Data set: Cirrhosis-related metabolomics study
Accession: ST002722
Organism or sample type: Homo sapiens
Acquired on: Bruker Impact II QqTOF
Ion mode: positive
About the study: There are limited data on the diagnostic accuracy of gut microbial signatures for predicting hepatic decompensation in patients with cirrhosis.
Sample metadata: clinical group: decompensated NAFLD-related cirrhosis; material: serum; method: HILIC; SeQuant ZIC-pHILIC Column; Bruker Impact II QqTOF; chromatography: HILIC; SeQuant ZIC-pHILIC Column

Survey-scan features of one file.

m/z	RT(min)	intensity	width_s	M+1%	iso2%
719.176	4.39	1.1e3	99	-	-
786.749	4.39	1.1e3	32	-	-
711.503	4.39	9.7e2	12	114	-
726.354	4.39	9.3e2	24	-	-
754.729	4.39	9.3e2	18	-	-
824.780	4.39	9.3e2	17	-	-
689.494	4.39	8.6e2	81	-	-
689.660	4.39	8.6e2	14	-	-
838.394	4.39	8.5e2	44	-	-
684.827	4.39	8.4e2	20	-	-
568.349	4.44	2.5e3	22	46	-
945.670	4.44	2.1e3	22	-	-
789.557	4.44	2.0e3	75	-	-
125.076	4.44	2.0e3	122	-	-
480.353	4.44	1.9e3	16	-	-
245.102	4.44	1.3e3	14	-	-
740.525	4.44	1.2e3	24	116	-
760.723	4.44	1.0e3	21	-	-
692.330	4.44	9.2e2	43	104	-
755.700	4.44	8.6e2	54	-	-
742.930	4.44	7.9e2	22	-	-
510.364	4.49	2.6e3	28	-	-
518.334	4.49	2.0e3	48	-	-
542.332	4.49	1.2e3	25	-	-
702.166	4.49	1.0e3	52	-	-
772.342	4.49	1.0e3	19	-	-
758.370	4.49	7.6e2	29	-	-
601.344	4.58	1.1e3	25	-	-
789.370	4.58	9.2e2	28	-	-
190.121	4.58	8.7e2	40	-	-
483.338	4.58	8.1e2	19	-	-
284.177	4.58	7.9e2	13	-	-
235.124	4.58	7.6e2	22	-	-
267.151	4.63	2.1e3	22	-	-
482.334	4.63	1.5e3	37	-	-
157.092	4.63	8.1e2	16	-	-
731.693	4.63	8.1e2	34	-	-
508.344	4.63	6.8e2	13	-	-
519.337	4.66	9.4e2	40	-	-
314.188	4.66	7.8e2	13	-	-
448.315	4.66	7.1e2	22	-	-
843.595	4.66	6.8e2	16	-	-
880.594	4.66	6.6e2	28	-	-
130.070	4.71	2.3e3	22	-	-
223.176	4.71	1.1e3	28	-	-
905.607	4.71	7.5e2	25	86	-
726.167	4.71	7.3e2	16	-	-
649.261	4.76	1.4e3	96	-	-
621.311	4.76	1.4e3	40	-	-
415.220	4.76	1.1e3	49	-	-
275.191	4.76	9.0e2	28	-	-
93.074	4.76	8.0e2	20	-	-
135.085	4.76	5.9e2	22	-	-
597.307	4.81	1.5e3	34	-	-
463.276	4.81	1.0e3	34	-	-
777.746	4.81	8.2e2	20	-	-
146.065	4.81	6.4e2	12	-	-
139.081	4.86	2.6e3	22	-	-
233.102	4.86	2.1e3	50	-	-
125.101	4.86	1.7e3	40	-	-
181.091	4.86	1.4e3	32	-	-
107.054	4.86	1.3e3	15	-	-
193.113	4.86	9.5e2	23	-	-
761.600	4.86	8.6e2	19	-	-
461.284	4.86	8.4e2	34	-	-
792.168	4.86	7.8e2	19	-	-
334.175	4.86	7.6e2	25	-	-
172.110	4.86	7.4e2	25	-	-
582.252	4.86	6.2e2	34	-	-
647.247	4.86	6.2e2	12	-	-
122.086	4.86	6.1e2	17	-	-
894.434	4.86	5.6e2	19	-	-
664.471	4.86	5.1e2	17	-	-
681.488	4.91	1.1e3	40	-	-
245.146	4.91	9.5e2	23	-	-
114.096	4.91	8.3e2	31	-	-
469.317	4.91	8.1e2	28	-	-
830.181	4.91	7.4e2	20	-	-
530.286	4.91	7.2e2	17	-	-
642.163	4.91	6.7e2	17	-	-
516.325	4.95	1.6e3	26	-	-
432.246	4.95	9.9e2	34	-	-
746.363	4.95	9.5e2	25	-	-
333.151	4.95	9.4e2	34	-	-
403.204	4.95	8.9e2	23	-	-
717.172	4.95	5.5e2	15	-	-
749.394	4.95	5.3e2	15	-	-
122.101	5.00	1.5e3	158	-	-
275.194	5.00	8.7e2	26	-	-
449.344	5.05	1.7e3	23	-	-
714.180	5.05	1.1e3	40	-	-
95.090	5.05	1.1e3	18	-	-
716.519	5.05	1.1e3	18	-	-
821.177	5.05	9.4e2	20	-	-
666.257	5.05	8.2e2	40	-	-
181.067	5.10	2.2e3	15	-	-
414.308	5.10	2.2e3	35	-	-
539.119	5.10	1.1e3	32	-	-
797.560	5.10	9.7e2	29	-	-
719.183	5.10	9.3e2	29	-	-
359.214	5.10	9.2e2	15	-	-
707.335	5.10	9.2e2	32	-	-
754.535	5.10	9.0e2	17	-	-
795.362	5.10	6.7e2	15	-	-
695.155	5.10	6.4e2	34	-	-
253.134	5.15	2.4e3	15	-	-
270.162	5.15	1.1e3	12	-	-
762.705	5.20	1.2e3	30	-	-
119.091	5.20	9.3e2	26	-	-
583.263	5.25	1.6e3	47	-	-
247.161	5.25	1.4e3	15	-	-
159.053	5.25	1.3e3	15	-	-
719.014	5.25	1.2e3	24	-	-
755.708	5.25	1.2e3	26	-	-
229.150	5.25	1.2e3	32	-	-
767.704	5.25	1.0e3	24	-	-
301.125	5.30	2.6e3	47	-	-
729.016	5.30	1.4e3	38	88	-
694.491	5.30	1.3e3	32	-	-
839.192	5.30	1.3e3	24	-	-
731.355	5.30	1.3e3	108	-	-
726.350	5.30	1.3e3	42	102	-
835.791	5.30	1.3e3	53	-	-
740.693	5.30	1.1e3	21	-	-
709.838	5.30	8.1e2	38	-	-
239.098	5.35	2.2e3	12	-	-
738.361	5.35	1.4e3	39	102	-
750.535	5.35	1.4e3	47	79	-
728.852	5.35	1.3e3	47	93	-
748.197	5.35	1.3e3	41	-	-
726.179	5.35	1.3e3	21	100	-
724.014	5.35	1.3e3	53	140	-
748.035	5.35	1.2e3	35	-	-
731.186	5.35	1.2e3	41	159	-
804.235	5.35	1.1e3	24	173	-
794.731	5.35	1.1e3	27	108	-
790.554	5.35	9.9e2	47	-	-
718.847	5.35	8.7e2	30	-	-
751.033	5.40	2.1e3	24	-	-
750.442	5.40	2.1e3	18	-	-
206.108	5.40	2.0e3	18	-	-
838.593	5.40	1.9e3	24	69	-
171.071	5.40	1.8e3	15	-	-
770.213	5.40	1.8e3	30	111	-
804.730	5.40	1.7e3	27	-	-
716.842	5.40	1.6e3	39	-	-
806.737	5.40	1.6e3	30	-	-
719.343	5.40	1.5e3	38	-	-
782.390	5.40	1.5e3	18	101	-
763.041	5.40	1.4e3	39	108	-
871.211	5.40	1.3e3	35	-	-
874.218	5.40	1.3e3	27	-	-
818.917	5.40	1.3e3	18	-	-
736.025	5.40	1.3e3	42	104	-
736.191	5.40	1.3e3	41	140	-
815.973	5.40	1.3e3	50	-	-
721.675	5.40	1.3e3	39	-	-
767.545	5.40	1.2e3	24	109	-
769.545	5.40	1.2e3	21	94	-
853.799	5.40	1.2e3	18	-	-
758.368	5.40	1.2e3	47	-	-
824.180	5.40	1.2e3	30	-	-
729.518	5.40	1.2e3	39	-	-
815.772	5.40	1.2e3	30	-	-
767.713	5.40	1.2e3	53	131	-
792.066	5.40	1.2e3	27	-	-
917.647	5.40	1.2e3	21	-	-
754.530	5.40	1.1e3	27	-	-
871.413	5.40	1.1e3	24	-	-
865.008	5.40	1.1e3	18	-	-
702.333	5.40	1.1e3	39	-	-
789.357	5.40	1.1e3	47	-	-
800.563	5.40	1.1e3	24	-	-
712.170	5.40	1.1e3	30	-	-
809.974	5.40	1.0e3	63	-	-
799.403	5.40	9.9e2	33	141	-
810.173	5.40	9.4e2	24	-	-
752.535	5.40	9.3e2	30	107	-
765.543	5.45	2.2e3	30	-	-
760.541	5.45	2.2e3	62	63	-
865.610	5.45	2.0e3	24	-	-
758.205	5.45	1.8e3	36	-	-
743.528	5.45	1.8e3	27	86	-
741.193	5.45	1.7e3	30	88	-
762.877	5.45	1.6e3	36	85	-
877.617	5.45	1.6e3	33	-	-
773.208	5.45	1.5e3	18	75	-
765.378	5.45	1.5e3	36	83	-
868.409	5.45	1.5e3	24	-	-
819.574	5.45	1.5e3	24	-	-
806.908	5.45	1.5e3	30	-	-
797.394	5.45	1.4e3	42	-	-
738.525	5.45	1.4e3	47	113	-
826.248	5.45	1.4e3	24	136	-
745.864	5.45	1.4e3	44	117	-
723.848	5.45	1.4e3	42	110	-
836.186	5.45	1.3e3	24	-	-
903.634	5.45	1.3e3	15	-	-
862.411	5.45	1.3e3	44	-	-
829.993	5.45	1.3e3	24	-	-
856.598	5.45	1.3e3	27	-	-
779.888	5.45	1.2e3	50	129	-
841.089	5.45	1.2e3	21	133	-
821.381	5.45	1.2e3	33	-	-
816.412	5.45	1.2e3	24	110	-
780.047	5.45	1.2e3	27	-	-
812.073	5.45	1.2e3	24	-	-
782.884	5.45	1.2e3	39	-	-
845.594	5.45	1.2e3	15	-	-
888.626	5.45	1.1e3	33	-	-
868.019	5.45	1.1e3	18	-	-
617.270	5.45	1.1e3	27	-	-
751.356	5.45	1.1e3	42	-	-
782.220	5.45	1.0e3	42	142	-
742.524	5.45	1.0e3	36	-	-
702.167	5.45	1.0e3	47	176	-
823.579	5.45	9.7e2	24	148	-
909.443	5.45	9.6e2	18	-	-
807.168	5.45	9.6e2	27	-	-
740.522	5.45	9.2e2	59	-	-
880.412	5.45	8.6e2	18	-	-
833.585	5.50	2.1e3	27	-	-
789.557	5.50	2.0e3	36	91	-
748.525	5.50	2.0e3	18	57	-
810.609	5.50	2.0e3	24	-	-
836.590	5.50	1.9e3	30	-	-
770.377	5.50	1.7e3	30	96	-
885.627	5.50	1.7e3	24	-	-
721.514	5.50	1.7e3	44	-	-
809.399	5.50	1.6e3	39	-	-
189.082	5.50	1.6e3	24	-	-
792.388	5.50	1.6e3	24	83	-
731.682	5.50	1.6e3	33	-	-
775.217	5.50	1.6e3	36	122	-
859.407	5.50	1.6e3	36	-	-
755.699	5.50	1.6e3	18	100	-
733.688	5.50	1.6e3	33	100	-
777.882	5.50	1.5e3	30	-	-
743.694	5.50	1.5e3	33	-	-
732.563	5.50	1.5e3	102	-	-
787.226	5.50	1.5e3	36	70	-
811.573	5.50	1.5e3	33	76	-
765.874	5.50	1.5e3	27	-	-
842.193	5.50	1.5e3	36	-	-
801.567	5.50	1.5e3	36	88	-
741.359	5.50	1.5e3	44	-	-
714.507	5.50	1.5e3	47	-	-
868.611	5.50	1.5e3	35	-	-
970.674	5.50	1.4e3	27	71	-
882.819	5.50	1.4e3	27	-	-
900.231	5.50	1.4e3	27	-	-
865.212	5.50	1.4e3	24	-	-
709.669	5.50	1.4e3	36	-	-
753.040	5.50	1.4e3	36	95	-
847.600	5.50	1.4e3	33	81	-
760.874	5.50	1.4e3	41	-	-
768.211	5.50	1.4e3	47	117	-
830.186	5.50	1.4e3	21	-	-
756.548	5.50	1.4e3	39	-	-
772.711	5.50	1.4e3	35	113	-
789.891	5.50	1.4e3	44	-	-
784.890	5.50	1.4e3	36	122	-
847.996	5.50	1.4e3	15	-	-
879.818	5.50	1.4e3	27	-	-
856.408	5.50	1.3e3	30	-	-
835.991	5.50	1.3e3	33	-	-
891.827	5.50	1.3e3	15	-	-
839.389	5.50	1.3e3	27	-	-
760.373	5.50	1.3e3	35	136	-
844.992	5.50	1.3e3	42	-	-
712.005	5.50	1.3e3	33	-	-
870.619	5.50	1.3e3	36	-	-
777.388	5.50	1.3e3	53	142	-
900.432	5.50	1.3e3	24	-	-
709.502	5.50	1.3e3	38	-	-
815.379	5.50	1.2e3	35	-	-
923.644	5.50	1.2e3	15	-	-
874.014	5.50	1.2e3	12	-	-
809.744	5.50	1.2e3	24	-	-
755.374	5.50	1.2e3	36	116	-
828.584	5.50	1.2e3	27	-	-
903.237	5.50	1.1e3	30	-	-
748.855	5.50	1.1e3	24	-	-
909.634	5.50	1.1e3	21	-	-
911.639	5.50	1.1e3	18	-	-
740.531	5.50	1.1e3	35	139	-
725.511	5.50	1.1e3	33	-	-
873.614	5.50	1.1e3	24	-	-
871.611	5.50	1.1e3	15	-	-
787.057	5.50	1.0e3	21	167	-
856.804	5.50	1.0e3	15	-	-
726.846	5.50	1.0e3	38	-	-
885.823	5.50	1.0e3	12	-	-
780.056	5.50	9.9e2	38	-	-
813.171	5.50	9.5e2	38	-	-
761.534	5.50	9.4e2	24	-	-
844.398	5.50	9.3e2	33	-	-
128.076	5.55	2.5e3	12	-	-
219.086	5.55	2.3e3	12	-	-
799.566	5.55	2.1e3	18	60	-
850.599	5.55	2.1e3	30	-	-
794.559	5.55	2.0e3	27	79	-
862.604	5.55	1.8e3	27	-	-
746.528	5.55	1.8e3	36	-	-
748.364	5.55	1.8e3	24	74	-
856.605	5.55	1.8e3	33	-	-
797.228	5.55	1.8e3	39	-	-
816.576	5.55	1.8e3	36	-	-
772.545	5.55	1.8e3	42	82	-
935.655	5.55	1.6e3	30	-	-
717.008	5.55	1.6e3	27	-	-
879.621	5.55	1.5e3	27	-	-
802.063	5.55	1.5e3	18	-	-
739.023	5.55	1.5e3	42	-	-
880.023	5.55	1.4e3	27	-	-
897.630	5.55	1.4e3	36	-	-
882.623	5.55	1.4e3	44	-	-
775.047	5.55	1.4e3	24	111	-
827.582	5.55	1.4e3	41	-	-
792.226	5.55	1.4e3	39	166	-
785.385	5.55	1.3e3	27	-	-
903.434	5.55	1.3e3	21	-	-
897.430	5.55	1.3e3	12	-	-
758.035	5.55	1.3e3	21	-	-
729.182	5.55	1.3e3	47	-	-
728.518	5.55	1.3e3	56	-	-
767.535	5.55	1.2e3	18	123	-
799.735	5.55	1.2e3	24	102	-
906.636	5.55	1.2e3	24	-	-
821.408	5.55	1.2e3	24	-	-
952.668	5.55	1.1e3	24	-	-
871.015	5.55	1.1e3	47	-	-
843.593	5.55	1.1e3	21	-	-
796.566	5.55	1.1e3	44	149	-
920.648	5.55	1.1e3	30	-	-
809.237	5.55	1.1e3	30	184	-
733.526	5.55	1.1e3	27	132	-
877.216	5.55	1.1e3	21	-	-
816.906	5.55	1.0e3	15	-	-
886.024	5.55	1.0e3	30	-	-
868.210	5.55	1.0e3	18	-	-
814.240	5.55	1.0e3	30	133	-
745.697	5.55	1.0e3	30	143	-
877.421	5.55	9.8e2	18	-	-
480.353	5.65	2.5e3	63	-	-
542.332	5.65	1.2e3	63	-	-
568.349	5.70	2.5e3	47	49	-
949.638	5.70	2.1e3	14	-	-
508.349	5.70	1.7e3	47	-	-
476.286	5.70	1.5e3	14	-	-
105.059	5.70	1.5e3	12	-	-
1003.689	5.70	1.2e3	21	-	-
87.048	5.70	8.1e2	12	-	-
452.286	5.74	2.0e3	20	-	-
540.376	5.74	1.8e3	35	29	-
206.088	5.74	1.4e3	17	-	-
596.389	5.79	1.4e3	14	-	-
331.212	5.79	1.0e3	26	-	-
528.315	5.79	6.1e2	29	-	-
84.085	5.79	5.8e2	40	-	-
677.556	5.79	4.5e2	20	-	-
125.076	5.84	1.6e3	41	-	-
640.357	5.84	1.1e3	20	-	-
585.279	5.84	1.0e3	23	-	-
536.292	5.84	5.6e2	17	-	-
571.362	5.84	5.5e2	26	-	-
656.398	5.84	5.0e2	12	-	-
492.318	5.84	4.8e2	23	-	-
730.614	5.84	4.7e2	14	-	-
644.409	5.89	1.4e3	26	-	-
177.083	5.89	1.1e3	29	-	-
519.338	5.89	1.0e3	46	-	-
496.222	5.89	9.0e2	29	-	-
538.360	5.89	6.8e2	38	-	-
674.541	5.89	5.5e2	35	-	-
167.062	5.94	2.3e3	14	-	-
585.285	5.94	7.3e2	32	-	-
625.377	5.94	6.9e2	12	-	-
484.315	5.94	6.3e2	32	-	-
796.461	5.94	6.0e2	23	-	-
178.075	5.94	5.3e2	23	-	-
159.053	5.98	1.4e3	32	-	-
628.364	5.98	1.2e3	20	-	-
610.372	5.98	8.3e2	17	-	-
572.381	5.98	7.6e2	20	-	-
338.348	5.98	6.4e2	26	-	-
609.407	5.98	5.0e2	35	-	-
584.352	6.03	2.5e3	23	34	-
299.146	6.03	1.5e3	26	-	-
756.565	6.03	1.1e3	81	75	-
560.316	6.03	1.1e3	26	-	-
673.534	6.03	1.0e3	85	-	-
762.593	6.03	5.4e2	17	-	-
645.409	6.03	4.6e2	23	-	-
615.384	6.08	2.0e3	20	-	-
171.094	6.08	7.3e2	15	-	-
202.093	6.08	6.5e2	29	-	-
428.286	6.08	6.2e2	72	-	-
121.127	6.13	1.6e3	57	-	-
614.393	6.13	1.1e3	15	-	-
